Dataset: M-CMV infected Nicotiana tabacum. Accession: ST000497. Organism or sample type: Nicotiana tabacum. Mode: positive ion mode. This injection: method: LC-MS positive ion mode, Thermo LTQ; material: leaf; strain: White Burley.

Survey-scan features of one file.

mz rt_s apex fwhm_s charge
205.1 92 6.0e4 10 -
207.3 92 3.6e4 3 -
573.3 92 2.4e4 1 -
409.9 93 3.9e4 2 -
154.1 93 3.1e4 3 -
300.1 93 2.1e4 4 -
229.2 93 2.0e4 2 -
680.2 94 3.5e4 2 -
552.3 94 2.4e4 3 1
446.1 94 6.6e4 2 1
330.0 94 3.6e4 2 1
252.0 94 2.9e4 2 -
302.1 94 2.8e4 2 -
375.2 95 4.2e4 2 1
251.1 95 3.1e4 2 -
209.3 95 2.8e4 9 -
324.9 95 2.4e4 9 -
241.2 95 2.4e4 4 -
445.4 95 2.0e4 3 -
240.1 95 2.0e4 6 -
224.1 95 2.3e4 8 -
210.0 95 9.1e4 8 -
294.1 95 2.5e4 5 -
282.2 95 1.6e4 2 -
152.1 96 4.4e4 3 -
440.9 96 1.9e4 6 1
146.1 96 3.5e4 3 -
291.3 96 1.6e4 2 -
204.1 97 3.9e4 10 -
189.1 97 3.1e4 2 -
256.2 97 2.7e4 3 -
242.1 97 2.5e4 3 -
268.1 97 2.0e4 2 -
246.0 97 1.9e4 8 -
328.1 97 2.8e4 2 1
206.1 97 1.7e4 11 -
295.9 98 2.7e4 8 -
216.1 98 1.8e4 9 -
203.1 98 4.5e4 2 -
361.4 98 3.1e4 2 1
226.1 98 2.4e4 2 -
374.3 99 6.5e4 2 1
322.4 99 3.3e4 2 -
295.2 99 1.8e4 8 -
105.9 99 5.4e4 10 -
280.1 99 4.7e4 10 -
194.1 99 2.9e4 2 -
249.1 99 2.9e4 2 -
230.2 99 2.3e4 2 -
364.3 99 2.0e4 2 -
92.0 99 1.7e4 10 -
221.1 100 8.5e4 2 -
91.0 100 6.0e4 9 -
267.2 100 4.3e4 2 -
191.1 100 3.0e4 2 -
188.1 100 2.6e4 3 -
222.1 100 2.4e4 3 -
145.1 100 2.3e4 9 -
320.1 100 9.0e4 2 1
270.1 100 5.3e4 1 1
371.2 100 1.7e4 2 -
286.2 100 1.7e4 3 -
156.1 101 4.2e4 2 -
340.2 101 2.0e4 2 -
275.2 101 1.7e4 3 -
328.2 101 3.0e4 3 -
237.2 101 2.3e4 10 -
119.8 102 4.5e4 3 -
119.0 102 3.6e4 21 -
307.1 102 2.1e4 2 -
254.0 102 1.8e4 4 -
326.2 103 2.7e4 3 1
356.2 103 2.4e4 2 -
175.1 103 1.6e4 6 -
494.4 103 2.7e4 3 -
292.3 103 1.7e4 3 -
160.3 103 4.3e4 9 -
741.1 103 3.2e4 2 1
217.1 103 2.9e4 4 -
261.1 103 1.8e4 2 -
538.3 104 6.4e4 2 1
366.1 104 6.1e4 6 1
148.0 104 3.8e4 10 -
358.3 104 3.1e4 2 -
230.3 104 1.9e4 3 -
478.2 104 1.8e4 2 -
206.1 104 2.6e4 5 -
177.1 104 1.8e4 3 -
383.3 105 1.9e4 2 1
200.1 105 3.8e4 4 -
392.2 105 3.0e4 2 1
443.3 105 2.7e4 2 1
790.7 105 1.8e4 2 -
373.2 105 1.7e4 8 -
282.2 106 5.2e4 3 1
287.1 106 3.2e4 12 -
243.2 106 3.1e4 2 -
244.1 106 1.8e4 6 -
281.2 106 1.7e4 7 -
485.5 106 1.6e4 2 -
262.1 106 2.7e4 2 -
275.2 106 1.8e4 2 -
209.2 107 5.9e4 2 -
321.2 107 3.0e4 2 -
318.2 107 2.7e4 2 -
276.1 107 2.6e4 3 -
128.1 108 2.8e4 2 -
789.6 108 4.7e4 2 1
184.1 108 4.6e4 5 -
236.1 108 3.7e4 5 -
403.6 108 3.4e4 2 1
114.1 108 2.7e4 3 -
242.1 109 6.2e4 2 -
461.1 109 4.7e4 2 -
391.2 109 3.6e4 11 -
307.2 109 2.9e4 3 -
319.1 109 2.6e4 3 1
462.1 109 2.4e4 4 -
463.2 109 2.0e4 2 -
492.1 109 1.8e4 1 -
536.3 109 1.7e4 2 1
190.1 109 4.0e4 3 -
277.2 109 1.7e4 2 -
286.3 110 2.8e4 6 -
224.2 110 1.7e4 10 -
631.6 110 1.6e4 3 -
162.1 110 2.5e4 3 -
335.3 110 1.6e4 2 -
201.0 111 2.9e4 8 -
464.3 111 2.7e4 2 1
235.2 111 1.8e4 6 -
452.2 111 4.6e4 2 -
177.0 111 2.2e4 2 -
122.0 111 2.1e4 3 -
185.1 112 8.1e4 2 -
282.2 112 4.9e4 2 -
627.6 112 4.0e4 3 1
144.1 112 2.5e4 6 -
250.2 112 2.4e4 3 -
364.1 112 3.8e4 3 -
219.2 112 2.9e4 2 -
295.2 112 2.0e4 9 -
298.2 113 5.0e4 2 -
85.0 113 2.5e4 13 -
303.4 113 4.0e4 2 -
178.1 113 4.0e4 2 -
296.0 113 2.8e4 11 -
214.2 113 2.3e4 4 -
459.5 113 2.0e4 2 -
452.1 113 5.9e4 2 1
302.3 113 5.2e4 2 -
322.3 113 4.5e4 2 -
323.5 113 2.0e4 4 -
92.0 113 1.9e4 12 -
365.1 113 1.8e4 4 -
440.3 113 1.7e4 1 -
247.1 114 4.6e4 2 -
305.1 114 2.4e4 9 -
451.3 114 2.4e4 2 -
257.1 114 1.9e4 3 -
343.2 114 5.9e4 2 -
342.2 114 3.7e4 2 -
246.1 114 2.2e4 6 -
485.6 114 2.2e4 1 1
450.2 114 2.0e4 3 -
338.1 114 7.4e4 3 -
337.1 114 6.9e4 2 -
251.1 114 6.7e4 2 1
170.2 114 3.2e4 2 -
336.0 114 2.5e4 2 -
627.6 115 3.2e4 2 -
637.3 115 2.4e4 2 1
120.0 115 2.0e4 4 -
714.0 115 7.6e4 1 -
353.1 115 6.8e4 2 1
249.1 115 3.1e4 2 -
515.2 115 2.3e4 3 1
352.5 115 2.1e4 3 -
225.2 116 6.1e4 3 -
430.1 116 2.5e4 2 -
431.1 116 1.9e4 1 -
555.6 116 1.9e4 3 -
226.1 116 1.8e4 3 -
298.1 116 4.6e4 2 -
297.2 116 2.5e4 7 -
304.1 117 6.7e4 14 1
235.2 117 4.4e4 2 -
391.2 117 4.3e4 3 1
100.1 117 4.1e4 2 -
192.1 117 1.9e4 2 -
449.4 117 2.9e4 2 -
236.1 117 2.2e4 3 -
221.1 117 3.4e4 3 -
324.1 117 2.2e4 2 -
219.1 118 7.4e4 2 -
237.2 118 3.2e4 3 -
246.1 118 3.2e4 2 -
374.2 118 2.2e4 2 -
153.2 118 9.2e4 2 -
206.0 118 4.5e4 7 -
408.0 118 4.0e4 1 -
272.2 118 1.9e4 2 -
309.4 118 1.6e4 2 -
400.1 119 9.1e4 4 1
105.1 119 7.6e4 3 -
399.4 119 2.1e4 5 -
223.1 119 1.9e4 10 -
361.2 119 1.8e4 2 1
138.0 119 3.3e4 8 -
194.2 119 4.4e4 6 -
380.0 120 2.1e4 2 -
437.8 120 2.1e4 2 -
339.2 120 6.8e4 2 -
448.0 120 3.2e4 3 -
257.1 120 2.4e4 2 -
224.1 120 2.3e4 2 -
256.1 120 2.0e4 8 -
284.2 120 1.7e4 9 -
386.1 121 1.9e4 2 -
182.1 121 5.2e4 3 -
627.6 121 3.2e4 2 1
486.1 121 2.5e4 2 1
349.2 121 3.4e4 2 -
232.1 121 3.4e4 2 -
347.5 121 2.4e4 2 -
310.1 121 2.3e4 2 -
473.2 121 1.9e4 2 1
348.2 122 8.1e4 3 -
203.1 122 5.0e4 3 -
295.3 122 2.3e4 6 -
217.1 122 3.4e4 3 -
184.1 123 7.6e4 2 -
449.3 123 4.5e4 2 1
414.0 123 3.2e4 3 1
252.2 123 2.2e4 3 -
216.1 123 1.9e4 16 -
178.1 123 7.2e4 5 -
320.2 123 3.7e4 2 -
413.9 123 3.4e4 4 1
215.1 123 1.9e4 5 -
188.1 124 3.7e4 2 -
189.1 124 3.2e4 2 -
179.2 124 2.8e4 6 -
233.2 124 2.3e4 2 -
268.3 124 2.2e4 2 -
306.2 124 2.9e4 2 -
165.0 124 2.6e4 14 -
180.1 125 6.7e4 39 -
246.0 125 1.8e4 6 -
140.1 125 1.7e4 2 -
218.1 125 5.8e4 2 -
346.2 125 2.7e4 2 -
100.0 125 1.9e4 2 -
219.2 125 1.8e4 4 -
461.1 125 7.8e4 1 1
242.2 125 7.3e4 2 1
341.1 125 4.4e4 1 1
261.1 125 2.5e4 1 -
307.1 125 1.6e4 2 -
238.1 126 5.3e4 2 -
319.2 126 2.0e4 3 -
234.2 126 8.5e4 2 -
482.8 126 2.4e4 2 -
542.3 126 2.3e4 3 -
287.0 127 3.8e4 11 -
293.3 127 2.6e4 2 -
445.2 127 2.1e4 4 1
543.2 127 1.9e4 2 -
529.9 127 1.8e4 2 -
254.2 127 3.5e4 4 -
121.1 127 2.2e4 9 -
388.2 127 2.0e4 2 -
296.1 127 5.3e4 4 -
385.1 127 4.4e4 1 -
257.1 127 4.1e4 2 1
214.2 127 2.0e4 6 -
297.2 127 2.0e4 6 -
332.2 128 6.3e4 2 1
235.2 128 5.7e4 2 -
203.1 128 4.4e4 3 -
359.2 129 2.4e4 2 1
336.2 129 1.8e4 2 -
367.3 129 1.8e4 2 -
364.3 129 1.7e4 2 1
229.1 129 7.5e4 2 -
212.1 129 4.6e4 2 -
247.2 129 2.7e4 2 -
131.1 129 1.9e4 14 -
230.1 130 6.2e4 3 -
295.1 130 2.4e4 2 -
295.8 130 5.0e4 4 1
391.3 130 5.0e4 5 -
301.3 130 2.7e4 6 -
221.2 130 2.3e4 2 -
475.4 130 6.5e4 3 1
281.2 130 1.7e4 3 -
208.2 131 6.1e4 2 -
202.1 131 3.6e4 7 -
209.3 131 3.1e4 6 -
387.4 131 5.0e4 2 -
253.2 131 3.0e4 2 -
130.1 132 3.8e4 3 -
101.0 132 2.5e4 57 -
193.3 132 1.8e4 7 -
324.1 132 2.0e4 5 -
374.3 133 3.0e4 2 1
726.6 133 1.7e4 1 -
246.1 133 3.5e4 8 -
236.0 133 2.2e4 9 -
300.4 133 7.6e4 3 -
158.1 133 4.5e4 2 -
599.6 133 3.7e4 1 1
361.4 133 3.5e4 2 1
483.4 133 3.0e4 2 1
231.2 133 2.8e4 2 -
264.2 133 1.9e4 4 -
438.4 134 5.3e4 2 -
307.2 134 3.7e4 3 1
295.4 134 2.6e4 3 -
334.1 134 2.5e4 2 -
245.0 134 2.4e4 2 -
330.2 134 2.1e4 2 -
292.2 134 1.8e4 2 -
439.1 134 5.9e4 2 -
146.1 134 5.3e4 2 -
306.1 134 4.4e4 2 -
323.0 134 4.2e4 2 -
244.0 134 2.8e4 2 -
322.3 134 2.6e4 2 -
144.1 134 1.9e4 9 -
370.0 135 6.9e4 2 -
488.3 135 2.9e4 2 1
233.4 135 2.8e4 4 -
490.2 135 1.9e4 2 -
837.4 135 8.5e4 1 -
232.2 135 6.9e4 2 -
554.2 135 6.1e4 2 1
441.1 135 4.2e4 2 -
681.2 135 3.9e4 1 -
515.2 135 3.7e4 1 -
518.3 135 3.3e4 1 -
579.2 135 2.7e4 1 1
82.2 135 2.6e4 5 -
489.0 135 2.5e4 1 -
294.2 135 2.2e4 5 -
516.2 135 2.2e4 1 -
371.4 135 2.0e4 2 -
836.4 135 7.9e4 1 -
620.6 135 2.4e4 2 -
440.2 135 2.2e4 4 -
283.3 135 2.1e4 4 -
367.2 135 2.0e4 2 -
208.3 136 6.1e4 1 -
417.3 136 4.3e4 2 -
487.5 136 2.4e4 2 -
435.8 136 2.3e4 2 -
431.0 137 5.2e4 1 1
820.0 137 3.7e4 1 -
335.9 137 2.4e4 2 -
289.0 137 2.3e4 3 -
510.4 137 2.2e4 2 -
385.1 137 2.0e4 3 -
227.1 137 5.5e4 3 -
188.2 137 4.8e4 2 -
594.7 137 1.7e4 2 -
134.0 137 2.2e4 14 -
666.3 137 2.1e4 3 1
298.2 138 9.2e4 3 1
276.1 138 1.7e4 2 -
338.3 138 2.4e4 3 -
284.2 138 2.2e4 2 -
356.0 139 2.6e4 3 1
303.5 139 3.2e4 6 -
442.2 139 6.2e4 3 -
351.3 139 5.9e4 2 1
236.0 139 4.1e4 5 -
253.1 139 2.3e4 3 -
329.2 139 1.9e4 2 -
295.1 140 7.8e4 2 -
208.1 140 4.8e4 2 -
322.2 140 2.5e4 2 -
295.9 140 4.7e4 3 -
244.5 140 2.4e4 3 -
726.6 140 2.2e4 2 1
550.3 140 2.1e4 2 -
312.2 140 1.9e4 3 -
193.9 141 8.1e4 2 -
213.1 141 1.8e4 4 -
380.3 141 1.6e4 2 -
387.0 141 7.4e4 1 1
203.0 141 4.5e4 4 -
599.4 141 4.3e4 2 1
564.5 141 3.4e4 1 1
342.2 141 3.2e4 2 -
473.2 141 2.9e4 2 -
392.2 141 2.3e4 6 -
252.2 141 2.2e4 2 -
347.4 141 1.9e4 3 1
349.4 141 1.9e4 2 -
407.5 141 1.8e4 5 -
